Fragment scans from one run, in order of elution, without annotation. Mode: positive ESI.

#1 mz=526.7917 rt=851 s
270.2759 999
271.2710 179
272.2635 24
273.1050 89
282.3163 93
283.2814 27
300.2814 221
301.1922 59
327.1171 50
425.1160 23
465.2275 22
484.0593 30
508.4284 114
508.5794 26
509.1226 23
509.3930 84
510.3872 34

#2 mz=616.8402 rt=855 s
192.2406 22
224.1756 24
270.2910 22
282.2561 145
283.3334 69
292.1925 27
300.2633 274
301.1891 76
318.2700 72
335.1140 21
344.2734 25
356.2669 47
360.3049 999
361.3279 253
433.0855 25
459.2916 20
581.4940 31
598.5376 191
599.3936 78
615.3306 31

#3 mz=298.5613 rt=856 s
100.0839 103
111.1469 317
112.1398 215
122.9858 78
185.0845 432
188.0531 871
209.1162 200
226.0845 497
231.1781 882
238.9906 369
239.2141 447
241.1459 400
247.1474 760
251.2085 94
254.1782 224
263.0842 346
268.2814 331
278.2360 41
279.2302 999
280.0219 309
281.2820 157

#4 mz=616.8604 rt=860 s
247.2318 36
264.3199 48
282.2202 131
300.2579 272
301.3214 100
309.3638 38
318.2281 88
319.2079 109
331.1783 70
333.1425 53
342.2895 106
356.2406 51
358.3098 51
360.3455 999
361.2791 283
475.3887 44
499.3375 101
514.3754 35
520.1793 39
557.3405 51
579.1561 45
579.4863 37
580.4277 68
597.2022 45
598.4362 253
598.5798 73
599.5018 139
607.6212 37

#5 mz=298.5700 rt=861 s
100.0445 521
120.0216 137
124.9297 380
139.9594 619
142.8652 350
156.9595 232
170.1137 135
173.1467 215
179.0844 688
180.7810 347
180.9982 126
183.0533 325
186.2087 89
188.8967 362
211.0832 151
219.0544 96
239.2406 308
251.0531 99
253.0268 628
254.2412 193
261.0844 717
261.2812 91
264.0220 498
268.0842 667
279.2092 282
280.0430 999

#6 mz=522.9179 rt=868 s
205.1154 22
268.2650 114
270.2997 999
271.2276 101
272.2737 29
279.1186 35
298.3135 929
299.3187 222
300.2236 33
322.2443 24
366.1158 39
381.2407 26
383.3035 20
395.0921 56
433.3136 21
464.2718 28
465.3409 21
476.1610 25
480.3977 26
487.1158 20
489.3032 38
503.4410 38
507.1282 32

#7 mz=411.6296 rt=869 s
173.0730 67
174.1714 26
191.0749 30
201.0309 30
251.1452 54
259.2582 33
267.1446 102
268.1046 126
269.1257 143
269.3168 26
283.1855 58
285.1599 42
286.2156 28
287.1499 49
291.1466 27
295.1938 26
299.1746 37
301.0977 63
309.2147 53
335.2675 85
353.3239 30
364.2988 26
365.1953 38
375.2498 33
383.1842 26
393.2685 999
394.2804 332
395.2425 51

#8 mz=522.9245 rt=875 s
215.1497 68
239.0650 76
251.0625 233
255.1739 67
270.2953 698
271.3047 89
297.1362 267
298.3572 999
299.3445 237
317.1806 55
322.1758 87
351.2566 89
360.2445 72
393.1842 81
407.2395 110
423.2044 72
461.2878 104
463.4404 59
465.3312 663
475.2351 65
476.1516 56
477.2555 137
478.2891 146
479.4127 61
488.6785 62
503.2570 210
504.2733 168
505.3161 154

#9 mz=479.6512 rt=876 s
187.1274 53
197.0863 999
199.0809 63
265.1659 51
268.1470 56
276.9916 59
282.1967 65
296.9913 63
339.0282 56
355.1570 84
362.3060 64
365.2888 64
381.2092 67
406.2397 91
421.2925 59
433.2406 158
435.3521 57
437.2467 95
453.2205 58
458.2153 124
458.8101 56
460.4344 91
460.7537 52
461.0273 54
461.2821 153
462.0221 75
462.3232 141
463.3315 150

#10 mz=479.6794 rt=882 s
159.0871 85
197.0943 999
217.0937 90
253.1968 102
266.2720 77
280.1669 111
322.3093 150
337.0838 125
369.6519 102
393.1505 77
395.3064 81
397.3651 79
405.2679 86
406.2663 152
407.2779 83
410.8911 98
419.1552 97
421.2683 100
432.3411 110
433.2424 76
435.1604 149
437.2677 200
450.2241 205
460.1274 85
460.3222 156
461.3438 302
462.2014 242
477.2407 81

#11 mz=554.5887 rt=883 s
282.2328 75
283.2135 32
298.3167 999
299.3151 231
300.2357 195
301.2418 38
313.1594 30
327.1222 27
509.2755 27
518.4353 28
536.4282 86
537.3401 46
552.6656 152

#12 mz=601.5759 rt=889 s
293.2404 336
303.1476 404
307.3658 259
343.1354 386
348.0217 507
349.1605 583
377.3041 268
381.0530 265
415.1783 999
416.1155 279
442.3598 536
443.1468 449
453.2413 266
457.2491 538
473.3046 331
487.2266 375
503.2909 452
526.2404 249
529.3579 245
533.2410 322
541.3077 756
545.6152 265
550.8678 232
557.3722 691
582.3395 676
583.4633 442
584.1781 239
586.1450 387

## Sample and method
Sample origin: Fungi
Acquired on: amaZon X
Preparation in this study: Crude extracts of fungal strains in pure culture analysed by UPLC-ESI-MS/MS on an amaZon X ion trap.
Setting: root endosphere isolate
Material: crude extract of pure fungal culture
Method: UPLC-ESI-MS/MS, amaZon X
Title: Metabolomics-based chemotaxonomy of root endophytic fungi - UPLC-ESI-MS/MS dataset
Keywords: Endophytes, Fungi
